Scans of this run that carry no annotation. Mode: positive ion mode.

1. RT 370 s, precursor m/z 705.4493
ABUNDANT, > 33 %: m/z 271.2030 / 289.2144 / 317.2110 / 335.2221
LESS ABUNDANT, 8–33 %: m/z 253.1966 / 299.2012 / 318.2138 / 336.2248 / 353.2302
LOW ABUNDANCE, ≤ 8 %: m/z 109.1001 / 123.1170 / 127.1117 / 131.0859 / 145.1015 / 171.1245 / 173.1320 / 175.1464 / 183.1158 / 187.0773 / 189.0897 / 243.1404 / 243.2101 / 244.2164 / 254.1984 / 259.1696 / 259.2051 / 261.2219 / 272.2086 / 287.1973 / 290.2191 / 290.2871 / 300.2012 / 305.2063 / 319.2162 / 337.2266 / 354.2345

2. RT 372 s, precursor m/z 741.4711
ABUNDANT, > 33 %: m/z 289.2146 / 317.2110 / 335.2208
LESS ABUNDANT, 8–33 %: m/z 271.2075 / 290.2173 / 299.1978 / 318.2138 / 336.2224 / 353.2317 / 354.2323
LOW ABUNDANCE, ≤ 8 %: m/z 109.1049 / 127.1090 / 131.0899 / 163.1420 / 175.1867 / 185.1313 / 203.1458 / 209.1720 / 219.1773 / 225.1695 / 243.2121 / 253.1987 / 259.1734 / 261.2151 / 272.2030 / 272.2493 / 287.2005 / 291.2266 / 300.2005 / 315.2071 / 319.2049 / 337.2219 / 337.2811 / 455.0064 / 466.1910

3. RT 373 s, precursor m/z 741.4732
ABUNDANT, > 33 %: m/z 289.2166 / 317.2092 / 335.2204
LESS ABUNDANT, 8–33 %: m/z 271.2041 / 299.2047 / 318.2182 / 336.2231 / 353.2301
LOW ABUNDANCE, ≤ 8 %: m/z 109.0999 / 123.1173 / 127.1093 / 145.1050 / 163.1404 / 169.1305 / 253.1943 / 254.1941 / 259.1791 / 261.1674 / 261.2114 / 262.2150 / 272.2109 / 290.2214 / 300.1991 / 319.2194 / 336.3333 / 337.2242 / 351.1842 / 354.2359 / 355.2622 / 371.1996 / 533.4672 / 669.4154

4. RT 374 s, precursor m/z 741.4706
ABUNDANT, > 33 %: m/z 317.2094 / 335.2206
LESS ABUNDANT, 8–33 %: m/z 271.2046 / 289.2147 / 299.2003 / 318.2136 / 336.2209 / 353.2326
LOW ABUNDANCE, ≤ 8 %: m/z 99.0788 / 119.0869 / 121.1030 / 127.1082 / 135.1050 / 149.0960 / 169.0991 / 187.0764 / 187.1414 / 189.0923 / 229.1648 / 243.2022 / 253.1931 / 254.1925 / 259.2231 / 261.1608 / 261.2180 / 272.2079 / 290.2192 / 300.2084 / 305.2102 / 319.2126 / 319.2518 / 337.2305 / 354.2373 / 355.2274 / 705.4567 / 736.3110

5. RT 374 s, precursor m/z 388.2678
ABUNDANT, > 33 %: m/z 127.1108 / 131.0867 / 145.1023 / 185.1348 / 253.1977 / 271.2040 / 289.2189 / 299.1979 / 317.2153
LESS ABUNDANT, 8–33 %: m/z 71.0508 / 81.0686 / 93.0683 / 95.0830 / 99.0813 / 105.0683 / 109.0998 / 121.0984 / 123.1167 / 133.1023 / 135.1197 / 143.0824 / 155.0873 / 157.1016 / 159.1173 / 169.1000 / 173.1293 / 183.1180 / 197.1295 / 199.1495 / 243.2120 / 261.2224 / 272.2129 / 290.2147 / 300.2067 / 318.2126 / 335.2309

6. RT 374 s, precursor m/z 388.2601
ABUNDANT, > 33 %: m/z 127.1111 / 131.0851 / 175.1499 / 185.1331 / 243.2075 / 253.1966 / 271.2066 / 289.2137 / 299.2003 / 317.2115
LESS ABUNDANT, 8–33 %: m/z 71.0495 / 81.0714 / 99.0787 / 105.0687 / 109.1002 / 123.1205 / 135.1166 / 143.0869 / 145.1031 / 146.1134 / 149.1318 / 155.0927 / 157.1021 / 159.1204 / 163.1416 / 173.1331 / 183.1157 / 189.1580 / 191.1473 / 199.1524 / 201.1680 / 203.1402 / 261.2162 / 272.2095 / 290.2203 / 300.2053

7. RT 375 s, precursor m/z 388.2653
ABUNDANT, > 33 %: m/z 127.1108 / 131.0846 / 185.1339 / 243.2098 / 253.1954 / 271.2040 / 289.2175 / 299.1991 / 317.2142
LESS ABUNDANT, 8–33 %: m/z 91.0522 / 99.0791 / 105.0685 / 109.1010 / 123.1145 / 133.0973 / 135.1181 / 143.0837 / 145.1010 / 147.1158 / 157.0985 / 159.1137 / 171.1182 / 173.1330 / 175.1479 / 183.1142 / 187.1475 / 189.1312 / 189.1543 / 197.1297 / 203.1413 / 215.1399 / 259.2014 / 261.2224 / 272.2059 / 287.1976 / 318.2176

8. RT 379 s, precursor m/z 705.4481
ABUNDANT, > 33 %: m/z 271.2044 / 289.2152 / 299.2006 / 317.2100 / 335.2210
LESS ABUNDANT, 8–33 %: m/z 253.1937 / 272.2063 / 290.2191 / 318.2146 / 336.2242 / 353.2300
LOW ABUNDANCE, ≤ 8 %: m/z 99.0818 / 109.0986 / 127.1116 / 131.0854 / 135.1136 / 145.1016 / 155.0988 / 169.1022 / 173.1289 / 175.1500 / 183.1174 / 185.1310 / 187.0713 / 197.1272 / 199.1530 / 243.1386 / 243.2114 / 254.1958 / 261.2188 / 262.2263 / 287.1999 / 291.2301 / 300.2028 / 319.2181 / 354.2327

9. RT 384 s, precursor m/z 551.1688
ABUNDANT, > 33 %: m/z 177.0549
LESS ABUNDANT, 8–33 %: m/z 178.0565 / 339.1016
LOW ABUNDANCE, ≤ 8 %: m/z 127.0407 / 145.0306 / 146.0599 / 149.0507 / 149.0802 / 178.1178 / 179.0674 / 195.0656 / 228.2008 / 321.0941 / 321.1912 / 340.1102

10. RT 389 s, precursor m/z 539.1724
ABUNDANT, > 33 %: m/z 163.0386 / 179.0688 / 181.0496 / 197.0810
LESS ABUNDANT, 8–33 %: m/z 137.0608 / 151.0757 / 161.0603 / 163.0747 / 175.0729 / 177.0584 / 177.0932 / 180.0717 / 182.0588 / 198.0809 / 221.1172 / 311.1298 / 331.1556
LOW ABUNDANCE, ≤ 8 %: m/z 85.0292 / 109.0644 / 122.0323 / 127.0349 / 133.0669 / 162.0736 / 164.0358 / 167.1068 / 178.0896 / 285.1096 / 313.1440 / 323.1073 / 339.1152 / 373.1822 / 378.1927

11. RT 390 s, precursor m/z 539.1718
ABUNDANT, > 33 %: m/z 163.0395 / 179.0699 / 181.0501 / 197.0794
LESS ABUNDANT, 8–33 %: m/z 151.0740 / 161.0600 / 177.0920 / 180.0727 / 198.0816 / 221.1169
LOW ABUNDANCE, ≤ 8 %: m/z 81.0678 / 82.0706 / 133.0667 / 137.0567 / 149.0975 / 164.0410 / 164.1169 / 170.0886 / 177.0618 / 178.0868 / 182.0609 / 287.1255 / 313.1490 / 323.1272 / 331.1516 / 339.1082 / 359.1073 / 377.1234

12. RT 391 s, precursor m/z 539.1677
ABUNDANT, > 33 %: m/z 163.0399 / 179.0720 / 181.0477 / 197.0826
LESS ABUNDANT, 8–33 %: m/z 133.0695 / 151.0740 / 161.0612 / 177.0584 / 177.0920 / 180.0735 / 198.0822 / 221.1208
LOW ABUNDANCE, ≤ 8 %: m/z 81.0675 / 85.0381 / 109.0777 / 110.1190 / 127.0387 / 137.0623 / 145.0518 / 164.0463 / 165.0433 / 169.0841 / 173.0392 / 182.0488 / 222.1187 / 287.1222 / 299.1189 / 311.1244 / 313.1532 / 314.8037 / 323.1137 / 324.1186 / 331.1461 / 359.1117 / 377.1160 / 482.9073

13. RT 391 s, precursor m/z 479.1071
ABUNDANT, > 33 %: m/z 317.0663
LESS ABUNDANT, 8–33 %: m/z 85.0297 / 163.0426 / 318.0683
LOW ABUNDANCE, ≤ 8 %: m/z 69.0338 / 87.0428 / 97.0316 / 127.0382 / 302.0464 / 317.2296 / 319.0734 / 325.0953 / 326.0987 / 443.4278

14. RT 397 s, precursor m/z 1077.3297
ABUNDANT, > 33 %: m/z 197.0818 / 377.1208
LESS ABUNDANT, 8–33 %: m/z 179.0707 / 181.0475 / 198.0848 / 325.0931 / 341.1281 / 359.1131 / 378.1244 / 378.1856 / 539.1785 / 540.1744
LOW ABUNDANCE, ≤ 8 %: m/z 109.0601 / 163.0334 / 180.0877 / 323.1189 / 342.1193 / 360.1166 / 379.1234 / 503.1583 / 521.1669 / 523.4230 / 539.2990 / 540.0884 / 632.9271 / 699.2444 / 701.2005 / 702.2732 / 717.2620

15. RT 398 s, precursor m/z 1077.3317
ABUNDANT, > 33 %: m/z 181.0452 / 197.0818 / 377.1266 / 539.1661
LESS ABUNDANT, 8–33 %: m/z 163.0404 / 179.0674 / 323.1165 / 341.1145 / 359.1141 / 378.1233 / 521.1629 / 540.1728 / 540.2463
LOW ABUNDANCE, ≤ 8 %: m/z 198.0803 / 324.0694 / 325.0901 / 325.1416 / 341.1691 / 360.1057 / 379.2171 / 503.1514 / 520.1453 / 522.1657 / 537.1545 / 683.2219 / 684.1976 / 699.2191 / 701.2164 / 754.2709 / 879.2657 / 880.3920

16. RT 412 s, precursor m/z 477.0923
ABUNDANT, > 33 %: m/z 301.0698
LESS ABUNDANT, 8–33 %: m/z 163.0379 / 177.0573 / 302.0700
LOW ABUNDANCE, ≤ 8 %: m/z 303.0718 / 317.0635 / 377.9913 / 441.2512

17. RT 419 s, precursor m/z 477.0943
ABUNDANT, > 33 %: m/z 301.0699
LESS ABUNDANT, 8–33 %: m/z 163.0373 / 302.0762
LOW ABUNDANCE, ≤ 8 %: m/z 137.0566 / 147.1369 / 151.0470 / 153.0479 / 190.1113 / 301.9654 / 303.0723 / 325.1200

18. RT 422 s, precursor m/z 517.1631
ABUNDANT, > 33 %: m/z 177.0546
LESS ABUNDANT, 8–33 %: m/z 178.0583 / 179.0656 / 327.1209 / 339.1016 / 355.1139
LOW ABUNDANCE, ≤ 8 %: m/z 133.0686 / 137.0636 / 145.0461 / 207.0855 / 231.0651 / 249.0791 / 321.0942 / 356.1168 / 393.1379 / 412.5085 / 481.1597

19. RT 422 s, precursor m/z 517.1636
ABUNDANT, > 33 %: m/z 177.0547
LESS ABUNDANT, 8–33 %: m/z 178.0550 / 179.0720 / 327.1208 / 355.1230
LOW ABUNDANCE, ≤ 8 %: m/z 137.0577 / 145.0273 / 147.0436 / 153.0549 / 163.0404 / 163.0764 / 180.0654 / 231.0650 / 309.1139 / 311.1350 / 321.0924 / 322.0973 / 327.2080 / 330.6728 / 339.1269 / 356.1150 / 511.8275

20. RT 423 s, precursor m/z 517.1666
ABUNDANT, > 33 %: m/z 177.0547
LESS ABUNDANT, 8–33 %: m/z 178.0569 / 179.0698 / 327.1274 / 339.1056 / 355.1090
LOW ABUNDANCE, ≤ 8 %: m/z 137.0612 / 145.0274 / 147.0443 / 154.0511 / 163.0500 / 177.1620 / 180.0688 / 195.0605 / 230.2241 / 247.0657 / 250.1111 / 287.0858 / 299.0939 / 321.0905 / 322.1084 / 328.1270 / 356.1343 / 373.1189 / 499.1552

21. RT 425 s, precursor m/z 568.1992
ABUNDANT, > 33 %: m/z 177.0551 / 195.0641
LESS ABUNDANT, 8–33 %: m/z 149.0645 / 163.0437 / 167.0662 / 325.0992 / 339.1051 / 371.1144
LOW ABUNDANCE, ≤ 8 %: m/z 67.0902 / 153.0533 / 178.0602 / 196.0739 / 247.0577 / 251.0934 / 321.0961 / 335.0957 / 340.1158 / 340.1557 / 354.1803 / 372.1132

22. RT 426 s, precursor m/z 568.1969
ABUNDANT, > 33 %: m/z 177.0541 / 195.0652
LESS ABUNDANT, 8–33 %: m/z 149.0625 / 163.0401 / 178.0572 / 325.0919 / 371.1155
LOW ABUNDANCE, ≤ 8 %: m/z 125.0215 / 167.0687 / 179.0679 / 189.0499 / 196.0765 / 197.0684 / 203.0563 / 223.1381 / 225.8844 / 247.0615 / 321.0962 / 328.1226 / 337.1109 / 339.1197 / 340.1031 / 353.1084

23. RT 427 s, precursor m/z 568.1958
ABUNDANT, > 33 %: m/z 177.0546 / 195.0648
LESS ABUNDANT, 8–33 %: m/z 149.0598 / 196.0677 / 247.0609 / 339.1033 / 371.1207
LOW ABUNDANCE, ≤ 8 %: m/z 121.0726 / 127.0399 / 143.0974 / 150.0558 / 159.0409 / 167.0697 / 168.1098 / 178.0575 / 179.0665 / 219.0617 / 257.1031 / 300.1273 / 321.0924 / 327.1205 / 335.0883 / 340.1011 / 353.0996 / 354.1035 / 372.1294 / 435.9368 / 448.7514

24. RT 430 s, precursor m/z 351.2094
ABUNDANT, > 33 %: m/z 315.1970
LESS ABUNDANT, 8–33 %: m/z 71.0485 / 95.0851 / 127.1117 / 133.0635 / 143.0903 / 145.0999 / 173.1290 / 177.1340 / 316.1988 / 333.2104
LOW ABUNDANCE, ≤ 8 %: m/z 72.0486 / 105.0704 / 107.0876 / 109.0993 / 119.0823 / 121.0648 / 123.1214 / 131.0923 / 135.1158 / 149.0549 / 155.0827 / 156.1503 / 157.1010 / 183.1219 / 189.0904 / 197.0519 / 201.1274 / 215.1452 / 241.1240 / 241.2089 / 275.0392 / 287.1891 / 297.1851 / 297.2367

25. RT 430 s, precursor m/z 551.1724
ABUNDANT, > 33 %: m/z 177.0547 / 195.0675
LESS ABUNDANT, 8–33 %: m/z 149.0592 / 247.0640 / 371.1100
LOW ABUNDANCE, ≤ 8 %: m/z 145.0257 / 159.0610 / 163.0340 / 178.0612 / 196.0812 / 203.1074 / 220.0604 / 240.1367 / 248.0614 / 257.0762 / 265.0693 / 265.1013 / 266.0789 / 279.0736 / 283.1262 / 307.0912 / 309.1002 / 325.0994 / 328.1175 / 335.1041 / 339.1091 / 343.1288 / 353.0963 / 353.2177 / 372.1232 / 464.1766

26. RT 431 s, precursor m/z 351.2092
ABUNDANT, > 33 %: m/z 127.1130 / 315.1953
LESS ABUNDANT, 8–33 %: m/z 71.0490 / 91.0516 / 105.0691 / 173.1272 / 183.1171 / 189.0907 / 316.1992 / 333.2031
LOW ABUNDANCE, ≤ 8 %: m/z 79.0525 / 83.0839 / 95.0823 / 97.0726 / 99.0410 / 117.0701 / 119.0826 / 123.1115 / 125.0958 / 131.0869 / 137.0920 / 143.0882 / 145.0882 / 171.1132 / 177.1249 / 185.1342 / 186.1280 / 199.1082 / 201.1280 / 211.1077 / 265.0834 / 287.2117 / 297.1808 / 297.2247 / 307.1380 / 334.2077

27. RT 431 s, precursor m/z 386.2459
ABUNDANT, > 33 %: m/z 315.1938 / 316.1965
LESS ABUNDANT, 8–33 %: m/z 119.0820 / 127.1096 / 177.0534 / 297.1800 / 333.2054
LOW ABUNDANCE, ≤ 8 %: m/z 71.0511 / 93.0829 / 109.1120 / 125.0249 / 129.0860 / 133.0626 / 135.0818 / 149.1660 / 157.1018 / 159.1098 / 163.1149 / 171.1120 / 185.1327 / 187.1119 / 195.0661 / 205.1246 / 213.1061 / 213.1716 / 241.1966 / 251.1776 / 269.1928 / 273.1882 / 275.0704 / 287.2039 / 307.1141 / 315.3763 / 316.3635 / 317.1956 / 353.0901

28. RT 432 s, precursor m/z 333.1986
ABUNDANT, > 33 %: m/z 315.1971
LESS ABUNDANT, 8–33 %: m/z 71.0489 / 81.0708 / 107.0826 / 119.0824 / 127.1118 / 129.0713 / 130.0745 / 131.0829 / 145.1011 / 157.0988 / 171.0754 / 173.1321 / 183.1173 / 185.1321 / 189.0902 / 201.1232 / 297.1777 / 316.2035 / 317.1931 / 333.2016
LOW ABUNDANCE, ≤ 8 %: m/z 69.0339 / 69.0704 / 83.0823 / 91.0607 / 105.0735 / 109.1002 / 117.0859 / 128.1553 / 152.0690 / 156.1206 / 159.1213 / 175.1465 / 187.1340 / 190.0925 / 251.1779

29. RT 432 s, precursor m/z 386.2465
ABUNDANT, > 33 %: m/z 315.1951 / 316.1957
LESS ABUNDANT, 8–33 %: m/z 127.1112 / 177.0540 / 269.1873 / 287.2053 / 333.2022
LOW ABUNDANCE, ≤ 8 %: m/z 67.0519 / 85.0741 / 107.0807 / 119.0903 / 131.0889 / 141.0987 / 145.0968 / 149.1351 / 157.1001 / 159.1145 / 160.1156 / 167.0851 / 173.1271 / 177.1205 / 185.1310 / 191.1393 / 197.1291 / 241.1226 / 242.2001 / 259.2058 / 270.2339 / 279.1010 / 281.1233 / 297.1739 / 307.0999 / 334.2172 / 351.2045 / 351.2538 / 353.1106

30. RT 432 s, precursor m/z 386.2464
ABUNDANT, > 33 %: m/z 315.1958
LESS ABUNDANT, 8–33 %: m/z 127.1091 / 177.0495 / 241.1946 / 316.1935 / 333.2035
LOW ABUNDANCE, ≤ 8 %: m/z 71.0489 / 109.0329 / 119.0960 / 121.0646 / 121.1029 / 137.1322 / 145.1041 / 147.1110 / 149.0557 / 159.1158 / 170.0791 / 171.0777 / 173.1326 / 183.1146 / 195.1293 / 221.1199 / 227.1827 / 229.1429 / 243.0836 / 251.1746 / 269.1877 / 270.2033 / 287.1922 / 288.2052 / 297.1811 / 304.1917 / 307.0971 / 334.2133

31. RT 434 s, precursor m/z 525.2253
ABUNDANT, > 33 %: m/z 121.1010 / 177.0563 / 179.0720
LESS ABUNDANT, 8–33 %: m/z 93.0726 / 123.1175 / 127.0374 / 147.0436 / 149.0933 / 161.0583 / 165.0516 / 167.1063 / 169.0847 / 169.1209 / 178.0613 / 180.0758 / 197.0814 / 311.1451
LOW ABUNDANCE, ≤ 8 %: m/z 81.0688 / 85.0329 / 95.0814 / 119.0855 / 122.1054 / 133.0656 / 149.0661 / 151.0751 / 163.0398 / 166.0534 / 170.1290 / 175.0401 / 181.0702 / 199.1282 / 285.0794 / 293.1295 / 331.1780 / 345.1700 / 489.2084

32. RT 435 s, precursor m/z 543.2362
ABUNDANT, > 33 %: m/z 121.1009 / 169.1222 / 177.0545 / 179.0700
LESS ABUNDANT, 8–33 %: m/z 81.0710 / 93.0687 / 95.0818 / 107.0873 / 123.1161 / 149.0566 / 149.0995 / 150.0976 / 151.1102 / 159.0442 / 167.1034 / 170.1266 / 175.0349 / 180.0672 / 195.0656 / 197.0844 / 293.1356 / 295.1556 / 311.1500 / 312.1477 / 327.1657 / 331.1779 / 345.1664 / 489.2074 / 507.2210
LOW ABUNDANCE, ≤ 8 %: m/z 97.1027 / 127.0378 / 145.0467 / 178.0602 / 299.1731 / 313.1673 / 491.2072

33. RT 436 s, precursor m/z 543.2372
ABUNDANT, > 33 %: m/z 169.1227 / 177.0547 / 179.0691
LESS ABUNDANT, 8–33 %: m/z 81.0723 / 93.0707 / 107.0806 / 121.1041 / 123.1179 / 127.0386 / 149.0967 / 151.1114 / 167.1065 / 170.1249 / 175.0396 / 178.0606 / 180.0699 / 195.0636 / 197.0847 / 311.1508 / 312.1553 / 331.1725
LOW ABUNDANCE, ≤ 8 %: m/z 95.0852 / 124.1232 / 149.0539 / 159.0482 / 187.1315 / 293.1458 / 295.1440 / 299.1669 / 313.1658 / 327.1553 / 332.1780 / 345.1632 / 471.2062 / 489.2001 / 489.2249

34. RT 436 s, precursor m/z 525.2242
ABUNDANT, > 33 %: m/z 169.1206 / 177.0553 / 179.0700 / 197.0813
LESS ABUNDANT, 8–33 %: m/z 121.1016 / 123.1149 / 147.0426 / 149.0982 / 151.0735 / 151.1084 / 161.0600 / 165.0546 / 167.1048 / 175.0375 / 180.0727 / 293.1357 / 311.1518 / 327.1582
LOW ABUNDANCE, ≤ 8 %: m/z 81.0722 / 93.0656 / 97.0335 / 107.0805 / 109.0592 / 119.0852 / 133.0631 / 148.0475 / 152.0760 / 169.0815 / 170.1252 / 178.0543 / 179.1408 / 195.0701 / 198.0850 / 281.1968 / 345.1648 / 489.2236

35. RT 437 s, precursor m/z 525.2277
ABUNDANT, > 33 %: m/z 121.1023 / 165.0547 / 169.1201 / 177.0539 / 179.0695 / 197.0793
LESS ABUNDANT, 8–33 %: m/z 93.0714 / 107.0857 / 133.0617 / 147.0453 / 149.0609 / 149.0972 / 151.0733 / 161.0674 / 162.0627 / 166.0613 / 175.0434 / 178.0548 / 180.0703 / 311.1466
LOW ABUNDANCE, ≤ 8 %: m/z 81.0736 / 95.0821 / 97.0397 / 107.0489 / 122.1051 / 123.1184 / 127.0394 / 150.1001 / 181.0735 / 197.1946 / 198.0859 / 293.1312 / 293.1772 / 295.1623 / 327.1637 / 331.1746

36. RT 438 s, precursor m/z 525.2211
ABUNDANT, > 33 %: m/z 121.0997 / 165.0538 / 169.1227 / 177.0565 / 179.0706
LESS ABUNDANT, 8–33 %: m/z 107.0867 / 127.0394 / 133.0667 / 147.0430 / 149.0975 / 150.1001 / 151.0734 / 161.0582 / 162.0623 / 166.0566 / 167.1035 / 175.0269 / 180.0768 / 197.0829 / 198.0867 / 311.1499 / 489.2066
LOW ABUNDANCE, ≤ 8 %: m/z 85.0268 / 93.0699 / 109.0671 / 111.0791 / 123.1142 / 135.0813 / 145.0525 / 148.0485 / 149.0635 / 175.0742 / 195.0572 / 293.1422 / 331.1885 / 490.2025

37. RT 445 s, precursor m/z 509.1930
ABUNDANT, > 33 %: m/z 163.0377
LESS ABUNDANT, 8–33 %: m/z 164.0435 / 185.1166 / 325.0890
LOW ABUNDANCE, ≤ 8 %: m/z 79.1128 / 89.0397 / 121.1051 / 127.0379 / 145.0417 / 149.0928 / 163.1067 / 167.1184 / 179.0685 / 181.0603 / 185.1820 / 211.0796 / 307.0816 / 326.0948 / 327.1014

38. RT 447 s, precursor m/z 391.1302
ABUNDANT, > 33 %: m/z 177.0563
LESS ABUNDANT, 8–33 %: m/z 145.0294 / 161.0669 / 178.0551 / 179.0685 / 195.0676
LOW ABUNDANCE, ≤ 8 %: m/z 81.0659 / 121.0623 / 137.0565 / 149.0622 / 195.1053 / 196.0690 / 198.1084 / 251.1463

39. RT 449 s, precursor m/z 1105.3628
ABUNDANT, > 33 %: m/z 195.0668 / 391.1375
LESS ABUNDANT, 8–33 %: m/z 177.0526 / 179.0702 / 197.0829 / 373.1305 / 374.1276 / 392.1398 / 553.1910
LOW ABUNDANCE, ≤ 8 %: m/z 133.0614 / 178.0599 / 180.0656 / 196.0770 / 198.0784 / 263.7070 / 323.1157 / 324.1155 / 339.1364 / 341.1103 / 342.1269 / 359.1329 / 371.1183 / 374.1834 / 389.1164 / 393.1469 / 518.1896 / 535.1936 / 536.1874 / 551.2002 / 554.2197 / 555.1790 / 621.2651 / 651.2542 / 695.2932 / 730.2546 / 731.2173

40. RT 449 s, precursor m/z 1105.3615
ABUNDANT, > 33 %: m/z 195.0643 / 391.1358
LESS ABUNDANT, 8–33 %: m/z 177.0557 / 179.0712 / 197.0791 / 339.1057 / 341.1212 / 373.1271 / 392.1390 / 553.1921
LOW ABUNDANCE, ≤ 8 %: m/z 135.0885 / 145.0231 / 178.0500 / 180.0728 / 196.0757 / 198.0809 / 323.1180 / 323.2324 / 340.1093 / 342.1895 / 355.1267 / 359.1310 / 371.1126 / 374.1332 / 374.1823 / 389.1164 / 390.1079 / 393.1437 / 517.1764 / 517.2324 / 535.1796 / 554.1992 / 554.2716 / 555.1832 / 713.2302 / 729.6400

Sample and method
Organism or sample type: Eremophila crenulata
Acquired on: micrOTOF-Q II
Study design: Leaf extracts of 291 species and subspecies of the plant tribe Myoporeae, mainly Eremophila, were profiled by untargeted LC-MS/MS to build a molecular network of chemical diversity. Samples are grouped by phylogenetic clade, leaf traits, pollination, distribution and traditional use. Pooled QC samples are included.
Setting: eremean
Material: leaf extract
Phylogenetic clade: h11
Data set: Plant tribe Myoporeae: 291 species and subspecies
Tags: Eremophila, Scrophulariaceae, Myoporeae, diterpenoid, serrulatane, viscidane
